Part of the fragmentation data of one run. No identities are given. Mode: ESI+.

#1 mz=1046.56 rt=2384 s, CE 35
(580.26 414)
(715.06 544)
(735.40 392)
(754.62 320)
(856.59 348)
(870.41 272)
(891.78 363)
(913.35 367)
(916.44 394)
(917.36 429)
(944.51 420)
(958.35 408)
(963.13 308)
(986.62 305)
(999.33 452)
(1000.42 10000)
(1002.44 1068)
(1028.53 928)

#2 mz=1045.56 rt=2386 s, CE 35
(691.54 812)
(733.50 852)
(734.64 536)
(859.54 681)
(865.24 925)
(881.58 953)
(883.63 1230)
(891.08 1187)
(892.27 1550)
(909.58 901)
(943.50 611)
(985.42 544)
(999.39 10000)
(1001.50 1066)
(1006.96 598)
(1013.23 614)
(1027.55 2544)
(1029.64 1284)

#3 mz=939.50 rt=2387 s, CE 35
(363.32 1749)
(403.45 3875)
(421.32 10000)
(439.22 3376)
(547.35 3069)
(565.08 7251)
(579.40 2505)
(582.54 3887)
(583.38 3464)
(597.40 7505)
(615.24 3276)
(740.45 2756)
(741.35 4580)
(759.17 3181)
(894.51 1809)
(895.61 6890)
(920.51 1749)
(921.42 5303)

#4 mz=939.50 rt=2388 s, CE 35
(363.36 1554)
(403.30 3518)
(421.27 10000)
(439.33 5938)
(547.33 4141)
(565.14 6724)
(579.29 2983)
(582.63 3455)
(583.42 3359)
(597.35 6758)
(615.38 5264)
(723.17 3147)
(740.31 2244)
(741.09 5874)
(758.99 3958)
(895.38 5767)
(920.64 1926)
(921.50 4231)

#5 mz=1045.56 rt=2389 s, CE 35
(573.32 848)
(699.97 788)
(732.39 1360)
(733.50 1134)
(734.37 763)
(755.18 657)
(883.36 2168)
(891.46 1116)
(897.81 667)
(941.72 1357)
(943.29 535)
(956.47 764)
(985.30 1797)
(985.96 729)
(987.69 1790)
(999.32 10000)
(1001.70 1368)
(1027.41 2319)

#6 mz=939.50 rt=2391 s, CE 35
(363.37 1318)
(403.34 3008)
(421.33 10000)
(439.29 3877)
(547.32 2639)
(564.70 1677)
(565.51 2024)
(579.33 2896)
(582.96 2242)
(597.20 5532)
(615.35 4988)
(723.24 2842)
(741.17 6401)
(759.08 4099)
(777.46 1155)
(895.52 3374)
(920.48 1295)
(921.35 4424)

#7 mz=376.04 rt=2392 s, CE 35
(307.96 10000)

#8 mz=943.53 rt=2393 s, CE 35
(361.19 3037)
(599.14 1188)
(633.40 1226)
(649.46 1295)
(713.26 1273)
(714.48 1153)
(723.35 1376)
(763.00 1903)
(767.39 10000)
(781.25 4060)
(827.30 1306)
(841.43 1184)
(844.50 1129)
(881.74 1143)
(897.43 2406)
(899.56 4746)
(911.26 1736)
(925.43 6636)

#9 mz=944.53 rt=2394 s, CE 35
(405.40 775)
(423.35 4451)
(441.24 6250)
(581.39 1580)
(598.71 744)
(599.33 10000)
(605.16 1631)
(616.41 759)
(617.11 8340)
(634.90 2544)
(762.95 1525)
(767.01 682)
(767.61 1482)
(780.59 873)
(781.23 1991)
(797.01 4988)
(925.13 748)
(926.17 1786)

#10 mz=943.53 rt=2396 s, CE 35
(329.08 1820)
(361.24 2874)
(633.39 2681)
(677.61 2883)
(681.44 1853)
(697.18 1710)
(713.46 2479)
(715.44 2925)
(767.49 6274)
(781.43 2622)
(805.41 1792)
(855.47 2218)
(857.37 3667)
(867.29 1971)
(897.69 2377)
(899.42 5142)
(925.30 10000)
(929.92 2734)

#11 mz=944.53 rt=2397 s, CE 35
(305.10 393)
(323.07 540)
(405.32 1180)
(423.33 4255)
(441.28 6182)
(458.95 483)
(581.37 1860)
(599.19 10000)
(605.16 2346)
(616.31 856)
(617.03 7988)
(634.27 457)
(635.09 2136)
(762.95 1732)
(780.54 429)
(781.18 2512)
(797.00 5415)
(925.24 872)

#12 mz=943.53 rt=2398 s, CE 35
(443.34 1708)
(585.39 1559)
(617.13 1868)
(633.29 1713)
(696.65 1511)
(713.39 2830)
(715.44 1641)
(767.28 1644)
(781.60 1539)
(807.21 1620)
(812.48 2262)
(841.50 3235)
(846.94 1541)
(862.29 2396)
(875.70 1489)
(899.34 10000)
(909.40 2793)
(925.36 4587)

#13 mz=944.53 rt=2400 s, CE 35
(405.34 720)
(423.27 4412)
(441.24 5659)
(458.81 455)
(581.30 1677)
(598.71 895)
(599.32 8750)
(605.05 1990)
(616.52 1328)
(617.13 5879)
(634.40 416)
(635.06 1469)
(762.87 881)
(767.11 431)
(778.90 480)
(780.99 1886)
(797.08 10000)
(925.11 459)

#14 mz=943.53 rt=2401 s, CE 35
(423.43 2644)
(441.26 2489)
(599.42 4387)
(695.48 2722)
(713.27 3118)
(714.64 3113)
(715.36 3052)
(767.51 4541)
(781.61 2222)
(797.18 3931)
(841.67 2791)
(855.47 2996)
(897.45 2803)
(899.33 10000)
(910.92 3181)
(924.70 3318)
(925.46 5566)
(926.45 2715)

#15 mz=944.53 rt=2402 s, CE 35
(308.99 233)
(365.36 213)
(405.42 559)
(423.30 3281)
(441.23 4983)
(458.90 284)
(581.30 1401)
(599.29 7710)
(605.17 1461)
(616.92 5024)
(635.03 1155)
(763.12 555)
(767.32 283)
(779.17 261)
(780.58 236)
(781.19 788)
(797.08 10000)
(925.13 268)

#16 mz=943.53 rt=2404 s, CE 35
(423.29 2020)
(569.35 1288)
(599.22 1632)
(616.89 4705)
(619.48 1085)
(631.28 2651)
(632.19 1195)
(632.94 1676)
(695.35 1786)
(713.40 1616)
(767.49 2018)
(780.68 2344)
(797.21 5835)
(857.35 1410)
(899.30 10000)
(911.60 1312)
(924.54 1455)
(925.43 6870)

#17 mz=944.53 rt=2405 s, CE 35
(405.31 517)
(423.30 3484)
(424.32 485)
(441.26 5142)
(442.27 546)
(581.30 1487)
(599.23 7852)
(600.27 944)
(605.06 1302)
(616.25 675)
(617.04 5278)
(618.13 470)
(634.95 1310)
(762.90 549)
(780.95 1051)
(796.51 884)
(797.12 10000)
(798.15 1143)

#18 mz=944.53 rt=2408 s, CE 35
(305.00 205)
(309.04 170)
(323.01 188)
(405.41 595)
(423.29 3135)
(441.21 4490)
(458.88 345)
(581.29 1393)
(599.20 7241)
(605.08 1489)
(616.95 4924)
(634.94 1112)
(763.08 496)
(767.04 349)
(779.01 277)
(781.11 947)
(797.08 10000)
(925.20 332)

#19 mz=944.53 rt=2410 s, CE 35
(405.30 609)
(423.29 3196)
(441.34 4324)
(458.81 338)
(581.29 1396)
(599.21 6929)
(604.58 272)
(605.22 1279)
(616.29 531)
(617.01 4431)
(634.94 1042)
(762.86 428)
(767.04 273)
(778.77 414)
(781.01 1240)
(797.18 10000)
(925.37 378)
(926.36 309)

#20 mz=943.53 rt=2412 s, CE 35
(405.49 2069)
(423.25 3884)
(424.42 1919)
(441.26 5146)
(581.32 2764)
(582.22 2400)
(599.24 7427)
(605.10 1830)
(617.14 4004)
(781.36 1680)
(797.15 10000)
(855.50 1556)
(857.47 1974)
(898.30 1581)
(899.46 6104)
(911.37 1290)
(924.58 2136)
(925.44 6367)

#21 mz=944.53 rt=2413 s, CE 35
(599.63 1912)
(600.27 2766)
(637.39 5728)
(698.51 1930)
(716.46 1940)
(783.48 2830)
(784.39 2114)
(798.18 2646)
(814.49 2917)
(816.38 1940)
(856.48 2144)
(858.47 2715)
(869.99 1844)
(898.39 4624)
(900.32 10000)
(912.14 2861)
(925.83 2085)
(926.52 9160)

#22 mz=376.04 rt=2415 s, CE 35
(307.97 10000)

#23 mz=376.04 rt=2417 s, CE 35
(307.97 10000)

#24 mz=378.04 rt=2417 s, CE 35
(309.96 10000)

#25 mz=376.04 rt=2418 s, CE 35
(307.97 10000)

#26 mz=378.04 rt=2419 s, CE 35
(309.96 10000)

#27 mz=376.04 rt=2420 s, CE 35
(307.99 10000)

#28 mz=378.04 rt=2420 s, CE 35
(309.96 10000)

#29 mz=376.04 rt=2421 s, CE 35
(307.95 10000)

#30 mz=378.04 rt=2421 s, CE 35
(309.99 10000)

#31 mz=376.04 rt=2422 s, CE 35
(307.97 10000)

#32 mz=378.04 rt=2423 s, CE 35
(309.96 10000)

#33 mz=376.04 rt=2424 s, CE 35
(307.98 10000)

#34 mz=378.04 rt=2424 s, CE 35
(309.95 10000)

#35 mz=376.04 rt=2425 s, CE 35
(307.99 10000)

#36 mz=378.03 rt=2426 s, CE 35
(309.97 10000)

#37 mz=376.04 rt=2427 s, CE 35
(307.97 10000)

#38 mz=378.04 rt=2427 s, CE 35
(309.96 10000)

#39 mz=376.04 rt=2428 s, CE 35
(307.98 10000)

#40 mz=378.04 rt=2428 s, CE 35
(309.95 10000)

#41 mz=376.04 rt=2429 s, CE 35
(307.96 10000)

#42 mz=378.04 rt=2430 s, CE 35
(309.97 10000)

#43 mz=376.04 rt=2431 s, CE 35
(307.98 10000)

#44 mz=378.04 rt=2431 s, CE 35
(309.98 10000)

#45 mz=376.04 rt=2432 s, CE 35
(307.95 10000)

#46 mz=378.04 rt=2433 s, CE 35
(309.94 10000)

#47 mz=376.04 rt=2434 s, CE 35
(307.94 10000)

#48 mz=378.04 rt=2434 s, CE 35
(309.93 10000)

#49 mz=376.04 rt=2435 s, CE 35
(307.96 10000)

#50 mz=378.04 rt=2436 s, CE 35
(309.99 10000)

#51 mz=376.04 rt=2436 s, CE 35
(307.99 10000)

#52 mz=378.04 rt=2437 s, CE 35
(309.99 10000)

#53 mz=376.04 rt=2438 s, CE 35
(307.98 10000)

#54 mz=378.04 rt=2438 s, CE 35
(309.97 10000)

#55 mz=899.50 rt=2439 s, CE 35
(365.29 835)
(405.39 2629)
(421.42 497)
(423.38 10000)
(441.32 478)
(493.37 453)
(511.34 2825)
(570.28 633)
(580.79 838)
(581.41 8628)
(599.24 3757)
(669.25 2063)
(687.35 420)
(719.10 790)
(736.65 463)
(855.61 445)
(880.50 1287)
(881.34 967)

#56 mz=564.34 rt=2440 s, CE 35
(269.28 1068)
(333.05 983)
(434.19 920)
(458.13 1656)
(485.25 955)
(518.06 1901)
(520.04 1461)
(528.30 1106)
(533.05 3118)
(534.90 10000)
(537.16 1203)
(542.25 4109)
(543.17 1976)
(545.63 1565)
(546.46 1217)
(547.34 2476)
(552.58 1086)
(555.07 1180)

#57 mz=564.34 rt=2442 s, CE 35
(335.20 3093)
(353.08 2808)
(453.08 3191)
(462.24 4236)
(470.68 2986)
(505.20 3171)
(510.16 2844)
(518.33 2698)
(520.33 5410)
(533.56 4294)
(535.05 5806)
(536.34 4375)
(542.72 3833)
(546.28 5127)
(547.26 3252)
(551.80 3481)
(554.74 10000)
(558.48 7622)

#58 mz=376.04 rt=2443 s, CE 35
(307.96 10000)

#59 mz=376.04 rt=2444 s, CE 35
(307.96 10000)

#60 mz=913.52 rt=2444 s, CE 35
(541.25 3149)
(569.36 4106)
(570.39 4009)
(583.37 4570)
(584.38 2874)
(724.39 2996)
(727.69 2118)
(741.48 6401)
(768.50 4014)
(769.41 2275)
(783.91 2522)
(826.44 4785)
(827.47 3865)
(866.49 3159)
(868.50 2561)
(869.44 2539)
(894.52 8281)
(895.48 10000)

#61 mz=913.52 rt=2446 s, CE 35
(569.36 4009)
(570.43 2642)
(583.24 2468)
(584.45 2257)
(724.38 2325)
(741.47 4653)
(768.45 5195)
(769.60 2031)
(784.60 2008)
(809.47 1877)
(825.38 2173)
(826.51 4146)
(827.49 2605)
(866.41 3657)
(867.26 3271)
(877.30 2119)
(894.46 8384)
(895.48 10000)

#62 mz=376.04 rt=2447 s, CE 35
(307.96 10000)

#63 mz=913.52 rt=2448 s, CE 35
(541.42 1766)
(569.28 2520)
(570.29 1753)
(584.46 2069)
(585.44 1903)
(711.41 2573)
(724.50 2710)
(740.38 1696)
(741.41 6050)
(768.39 4414)
(784.40 2612)
(826.45 4514)
(827.47 4238)
(866.49 4160)
(869.55 2040)
(878.58 2056)
(894.41 8936)
(895.45 10000)

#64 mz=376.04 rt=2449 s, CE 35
(307.95 10000)

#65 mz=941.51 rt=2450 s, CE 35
(597.23 1692)
(608.61 2737)
(631.22 7061)
(632.38 3440)
(633.33 2273)
(712.20 1997)
(713.39 4563)
(779.42 3008)
(855.38 3557)
(894.66 1675)
(895.44 2218)
(896.45 1531)
(897.51 3696)
(907.45 4124)
(909.07 2739)
(922.79 4116)
(923.58 10000)
(924.42 2805)

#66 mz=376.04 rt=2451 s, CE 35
(307.96 10000)

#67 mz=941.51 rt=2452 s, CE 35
(631.35 4028)
(632.47 2512)
(712.49 2275)
(713.42 4136)
(755.32 1915)
(779.31 4739)
(823.25 2097)
(855.49 4412)
(865.33 1998)
(879.61 2593)
(883.28 1749)
(895.35 4517)
(896.31 2279)
(897.40 4922)
(909.22 2250)
(914.10 1892)
(922.79 10000)
(923.54 8867)

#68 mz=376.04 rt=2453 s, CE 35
(307.98 10000)

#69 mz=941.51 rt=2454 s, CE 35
(597.40 1439)
(631.37 2837)
(647.43 1614)
(711.67 1202)
(713.20 2625)
(723.36 1519)
(729.20 1439)
(778.54 1838)
(779.30 2489)
(813.45 1362)
(855.24 3467)
(895.21 5381)
(897.50 2793)
(905.71 2195)
(909.32 2249)
(921.86 1192)
(922.67 3464)
(923.52 10000)

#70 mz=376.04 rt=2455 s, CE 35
(307.93 10000)

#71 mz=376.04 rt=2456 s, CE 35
(307.96 10000)

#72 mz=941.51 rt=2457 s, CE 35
(439.29 2017)
(597.14 2318)
(614.52 1433)
(631.40 4231)
(713.38 4568)
(731.40 1530)
(779.12 3357)
(795.25 1874)
(805.07 1561)
(854.46 1626)
(855.28 3279)
(895.43 9092)
(896.42 1593)
(897.35 2617)
(909.27 1940)
(922.66 7617)
(923.51 10000)
(924.46 2053)

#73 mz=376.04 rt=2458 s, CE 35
(308.00 10000)

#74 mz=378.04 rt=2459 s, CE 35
(309.98 10000)

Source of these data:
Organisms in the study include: Glycyrrhiza glabra, Glycyrrhiza pallidiflora, Glycyrrhiza uralensis
Instrument: LTQ-FT (Thermo Fisher Scientific)
This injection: tissue: leaf; organism: Glycyrrhiza pallidiflora; isolate: KDRI2022_SE34_GP0001
Dataset: Comparison of leaf metabolits among Glycyrrhiza species
